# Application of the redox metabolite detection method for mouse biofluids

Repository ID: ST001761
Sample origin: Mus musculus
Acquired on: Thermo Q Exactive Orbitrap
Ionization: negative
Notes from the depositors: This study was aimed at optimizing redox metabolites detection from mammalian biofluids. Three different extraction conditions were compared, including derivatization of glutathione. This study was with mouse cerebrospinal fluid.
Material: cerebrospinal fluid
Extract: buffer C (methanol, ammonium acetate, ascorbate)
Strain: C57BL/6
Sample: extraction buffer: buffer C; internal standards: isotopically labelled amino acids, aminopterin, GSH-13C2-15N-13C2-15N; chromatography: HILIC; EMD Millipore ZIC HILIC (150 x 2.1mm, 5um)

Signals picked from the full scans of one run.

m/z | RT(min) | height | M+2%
345.027 | 8.34 | 2.2e5 | -
361.022 | 8.34 | 4.9e4 | -
181.072 | 8.34 | 2.3e5 | -
379.033 | 8.34 | 2.0e5 | -
390.049 | 8.34 | 1.6e5 | -
336.058 | 8.34 | 1.5e5 | -
374.054 | 8.34 | 1.4e5 | -
80.965 | 8.34 | 1.2e5 | -
616.089 | 8.34 | 1.2e5 | -
245.078 | 8.34 | 1.2e5 | -
338.074 | 8.34 | 1.1e5 | -
319.031 | 8.34 | 8.7e4 | -
431.095 | 8.34 | 7.8e4 | -
378.049 | 8.34 | 6.2e4 | -
381.032 | 8.34 | 4.2e4 | -
131.024 | 8.34 | 3.7e4 | -
114.936 | 8.34 | 3.5e4 | -
235.121 | 8.34 | 3.3e4 | -
422.056 | 8.34 | 3.2e4 | -
317.068 | 8.34 | 3.1e4 | -
261.062 | 8.34 | 3.1e4 | -
235.010 | 8.34 | 3.1e4 | -
367.033 | 8.34 | 2.8e4 | -
328.049 | 8.34 | 2.6e4 | -
266.151 | 8.34 | 2.6e4 | -
392.065 | 8.34 | 2.6e4 | -
247.029 | 8.34 | 2.5e4 | -
419.056 | 8.34 | 2.5e4 | -
347.074 | 8.34 | 2.5e4 | -
225.186 | 8.34 | 2.5e4 | -
309.174 | 8.34 | 2.5e4 | -
232.925 | 8.34 | 2.3e4 | -
408.047 | 8.34 | 2.3e4 | -
407.063 | 8.34 | 2.3e4 | -
610.071 | 8.34 | 2.2e4 | -
543.110 | 8.34 | 2.2e4 | -
342.045 | 8.36 | 6.0e4 | -
353.090 | 8.36 | 3.4e4 | -
344.043 | 8.36 | 3.2e4 | -
313.017 | 8.36 | 2.4e4 | -
100.041 | 8.37 | 1.2e5 | -
182.007 | 8.37 | 9.1e4 | -
261.073 | 8.37 | 7.4e4 | -
364.053 | 8.37 | 7.4e4 | -
346.059 | 8.37 | 7.2e4 | -
169.087 | 8.37 | 4.5e4 | -
241.047 | 8.37 | 3.4e4 | -
397.044 | 8.37 | 3.2e4 | -
307.031 | 8.37 | 3.2e4 | -
360.056 | 8.37 | 2.9e4 | -
216.032 | 8.37 | 2.9e4 | -
208.010 | 8.37 | 2.5e4 | -
317.063 | 8.37 | 2.5e4 | -
280.237 | 8.37 | 2.5e4 | -
438.053 | 8.37 | 2.2e4 | -
373.071 | 8.37 | 2.2e4 | -
134.046 | 8.39 | 1.4e5 | -
320.063 | 8.39 | 1.3e5 | -
84.009 | 8.39 | 9.3e4 | -
249.150 | 8.39 | 8.4e4 | -
386.035 | 8.39 | 5.1e4 | -
318.048 | 8.39 | 4.6e4 | -
187.098 | 8.39 | 4.3e4 | -
168.013 | 8.39 | 4.2e4 | -
185.013 | 8.39 | 4.2e4 | -
185.082 | 8.39 | 4.1e4 | -
294.010 | 8.39 | 4.1e4 | -
137.025 | 8.39 | 3.6e4 | -
352.053 | 8.39 | 3.6e4 | -
159.067 | 8.39 | 3.3e4 | -
117.056 | 8.39 | 2.7e4 | -
381.080 | 8.39 | 2.6e4 | -
164.057 | 8.39 | 2.5e4 | -
419.035 | 8.39 | 2.5e4 | -
390.982 | 8.39 | 2.4e4 | -
305.071 | 8.39 | 2.4e4 | -
365.022 | 8.39 | 2.4e4 | -
227.067 | 8.39 | 2.3e4 | -
360.039 | 8.39 | 2.2e4 | -
248.078 | 8.41 | 3.3e4 | -
382.064 | 8.42 | 1.5e5 | -
135.045 | 8.42 | 5.6e4 | -
199.000 | 8.42 | 5.2e4 | -
176.045 | 8.42 | 5.1e4 | -
109.041 | 8.42 | 4.4e4 | -
125.900 | 8.42 | 4.4e4 | -
202.036 | 8.42 | 3.9e4 | -
406.044 | 8.42 | 3.8e4 | -
183.103 | 8.42 | 3.4e4 | -
74.025 | 8.42 | 3.3e4 | -
96.985 | 8.42 | 3.1e4 | -
230.031 | 8.42 | 3.0e4 | -
396.079 | 8.42 | 3.0e4 | -
179.020 | 8.42 | 3.0e4 | -
305.213 | 8.42 | 2.9e4 | -
215.057 | 8.42 | 2.5e4 | -
215.983 | 8.42 | 2.5e4 | -
365.085 | 8.42 | 2.4e4 | -
334.090 | 8.42 | 2.4e4 | -
600.091 | 8.42 | 2.2e4 | -
